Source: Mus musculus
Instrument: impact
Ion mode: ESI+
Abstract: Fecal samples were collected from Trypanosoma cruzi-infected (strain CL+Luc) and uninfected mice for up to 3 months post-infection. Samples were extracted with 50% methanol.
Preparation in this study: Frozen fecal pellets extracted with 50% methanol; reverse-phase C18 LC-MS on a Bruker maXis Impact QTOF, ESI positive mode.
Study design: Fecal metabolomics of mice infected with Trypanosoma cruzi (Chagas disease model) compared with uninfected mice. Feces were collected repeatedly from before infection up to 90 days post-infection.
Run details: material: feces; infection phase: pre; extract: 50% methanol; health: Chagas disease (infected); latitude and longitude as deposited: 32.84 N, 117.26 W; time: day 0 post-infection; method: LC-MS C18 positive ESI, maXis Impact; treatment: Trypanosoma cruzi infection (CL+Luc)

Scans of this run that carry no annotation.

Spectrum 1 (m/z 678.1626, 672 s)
mz,intensity
675.205,62
674.956,74
674.703,93
621.421,73
563.379,72
505.339,93
496.336,61
467.314,77
447.295,98
438.293,99
409.271,78
389.255,83
175.138,83
117.096,100

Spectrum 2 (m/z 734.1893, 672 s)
mz,intensity
687.143,68
686.809,65
679.462,61
621.423,62
511.339,59
505.340,62
482.319,81
477.307,61
453.297,78
447.296,74
438.293,68
424.277,68
175.137,84
117.096,100

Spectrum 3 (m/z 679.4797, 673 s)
mz,intensity
621.423,67
563.380,74
505.339,93
496.333,41
467.313,45
447.296,100
438.292,58
409.271,49
389.255,63
380.250,34
233.179,38
186.128,29
175.138,53
117.096,70

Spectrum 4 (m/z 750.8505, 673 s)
mz,intensity
750.851,100
737.509,5
679.462,5
563.379,5
533.354,5
505.337,5
504.331,6
475.309,6
447.296,6
446.290,6
438.291,6
417.268,5
409.271,6
117.096,6

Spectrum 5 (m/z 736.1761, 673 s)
mz,intensity
736.176,100
679.465,6
511.337,5
482.318,7
467.313,5
453.297,8
447.296,6
438.292,6
424.277,8
419.267,5
409.272,6
395.257,6
380.250,5
117.096,7

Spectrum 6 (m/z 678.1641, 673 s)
mz,intensity
675.207,75
674.956,90
674.704,100
621.424,62
563.378,55
505.338,70
496.334,56
467.312,69
447.295,98
438.292,72
409.271,71
389.254,61
175.137,62
117.096,90

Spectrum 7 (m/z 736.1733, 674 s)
mz,intensity
736.174,100
679.464,6
511.338,7
505.337,5
496.334,5
482.317,7
467.314,6
453.296,8
447.297,6
438.291,6
424.276,6
419.265,5
409.269,5
117.096,6

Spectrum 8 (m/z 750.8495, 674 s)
mz,intensity
750.850,100
737.505,6
679.464,6
563.376,5
505.337,5
504.330,6
475.310,6
467.313,6
447.295,6
446.290,6
438.290,5
417.268,6
409.269,5
117.096,5

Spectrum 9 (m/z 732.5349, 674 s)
mz,intensity
679.462,62
651.431,61
540.359,61
511.340,73
505.338,69
496.333,62
482.318,93
453.297,100
447.295,79
438.291,64
424.274,71
409.271,71
389.255,63
117.096,82

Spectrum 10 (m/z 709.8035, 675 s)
mz,intensity
708.224,4
707.970,6
707.723,6
707.479,11
707.156,13
706.821,30
706.486,35
706.152,24
688.142,13
687.811,31
687.476,63
687.139,100
686.806,89

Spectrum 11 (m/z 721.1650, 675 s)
mz,intensity
721.164,100
701.818,6
701.482,7
679.462,5
563.381,6
505.335,6
489.327,5
467.312,5
447.295,7
438.290,5
431.281,5
402.262,6
175.137,5
117.096,6

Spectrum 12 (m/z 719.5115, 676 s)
mz,intensity
716.492,97
716.156,73
621.420,81
563.377,76
505.336,87
489.320,78
467.312,87
460.302,82
447.295,88
438.291,92
431.280,71
402.262,79
175.137,82
117.096,100

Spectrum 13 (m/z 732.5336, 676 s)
mz,intensity
709.472,78
679.464,80
511.337,85
496.332,85
482.316,90
467.310,75
453.295,96
447.294,89
438.291,86
424.274,100
419.262,77
409.269,82
175.136,83
117.096,92

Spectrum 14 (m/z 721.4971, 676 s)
mz,intensity
721.497,100
679.459,7
505.337,7
496.331,7
489.323,8
467.312,7
460.303,8
447.295,7
438.290,8
433.278,6
431.282,7
409.269,8
402.263,8
117.095,9

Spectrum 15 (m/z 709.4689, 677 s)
mz,intensity
707.820,4
707.718,7
707.485,16
707.157,28
706.821,70
706.486,100
706.152,81
705.814,19
688.475,4
688.144,9
687.809,28
687.474,50
687.139,64
686.804,64

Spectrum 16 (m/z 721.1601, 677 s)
mz,intensity
721.161,100
679.461,5
496.330,5
489.323,5
467.309,5
460.303,5
447.294,5
438.290,4
433.277,4
431.281,5
409.268,4
402.260,4
389.251,4
117.095,5

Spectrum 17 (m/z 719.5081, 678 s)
mz,intensity
679.461,64
665.442,61
621.420,64
563.377,67
491.318,66
489.322,65
460.303,73
447.295,96
438.290,73
433.279,73
431.282,62
389.251,65
175.136,68
117.095,100

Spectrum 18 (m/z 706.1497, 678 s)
mz,intensity
706.150,100
687.472,14
687.139,30
686.803,30
679.460,9
525.351,8
505.335,8
496.331,10
467.311,10
447.293,13
438.288,11
409.268,8
389.251,8
380.248,9

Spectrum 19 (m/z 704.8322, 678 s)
mz,intensity
702.481,25
702.148,57
701.815,100
701.478,60
687.474,21
687.138,38
686.804,47
679.458,18
621.418,16
563.376,17
505.333,17
467.310,18
447.293,23
409.269,17

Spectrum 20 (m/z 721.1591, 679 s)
mz,intensity
721.159,100
679.458,4
621.417,4
505.334,4
489.320,4
467.309,5
460.301,5
447.293,5
438.288,4
433.276,4
431.280,5
409.266,5
402.260,4
117.095,5

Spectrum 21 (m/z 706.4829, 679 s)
mz,intensity
706.484,100
687.473,8
687.136,15
686.802,15
679.458,9
621.417,7
563.375,7
505.333,8
496.330,7
467.310,8
447.293,9
438.289,10
409.267,9
389.251,8

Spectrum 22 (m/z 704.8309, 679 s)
mz,intensity
702.145,54
701.812,100
701.478,61
687.135,55
686.802,54
679.458,43
621.416,43
563.376,38
505.333,43
496.330,34
467.310,35
447.292,50
438.289,41
409.268,41

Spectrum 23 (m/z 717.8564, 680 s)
mz,intensity
679.457,85
621.417,67
505.334,72
489.321,81
467.308,77
460.302,91
447.292,70
438.287,89
433.277,75
431.280,82
409.268,72
402.260,76
389.252,64
117.095,100

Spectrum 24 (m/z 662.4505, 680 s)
mz,intensity
659.930,96
659.689,67
562.363,69
554.372,83
511.330,68
496.325,64
490.314,79
477.304,66
417.263,69
374.227,70
175.136,63
157.125,100
133.089,67
117.095,77

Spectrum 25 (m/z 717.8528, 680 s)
mz,intensity
679.456,89
505.332,81
491.318,74
489.321,100
467.307,84
460.302,95
447.292,96
438.286,88
433.276,75
431.280,94
409.265,87
402.258,76
389.250,75
117.095,97

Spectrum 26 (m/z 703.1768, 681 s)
mz,intensity
701.474,88
679.456,94
621.417,87
563.375,90
525.348,63
505.333,88
496.330,76
467.307,96
447.291,100
438.288,91
409.267,99
389.250,85
380.247,77
117.095,75

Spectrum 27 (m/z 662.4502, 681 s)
mz,intensity
660.183,66
659.929,61
607.392,58
562.365,63
525.341,57
496.330,63
467.309,69
447.293,61
439.285,59
389.241,81
175.135,100
144.080,60
133.089,59
117.094,72

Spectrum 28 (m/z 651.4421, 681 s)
mz,intensity
651.439,79
649.427,64
648.435,78
577.379,67
505.328,71
504.319,67
490.305,65
453.291,68
432.272,100
424.277,71
417.255,70
395.250,75
133.091,78
117.095,85

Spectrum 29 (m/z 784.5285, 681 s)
mz,intensity
784.531,100
737.500,4
679.458,4
526.340,4
505.333,4
497.318,4
468.296,4
467.305,4
439.275,5
438.288,4
389.249,4
175.134,4
157.125,4
117.095,5

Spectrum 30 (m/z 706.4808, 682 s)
mz,intensity
706.481,100
679.456,9
621.413,8
563.374,6
525.348,6
505.332,7
496.327,8
467.307,10
447.291,9
438.286,9
409.266,8
389.250,7
380.245,6
117.095,6
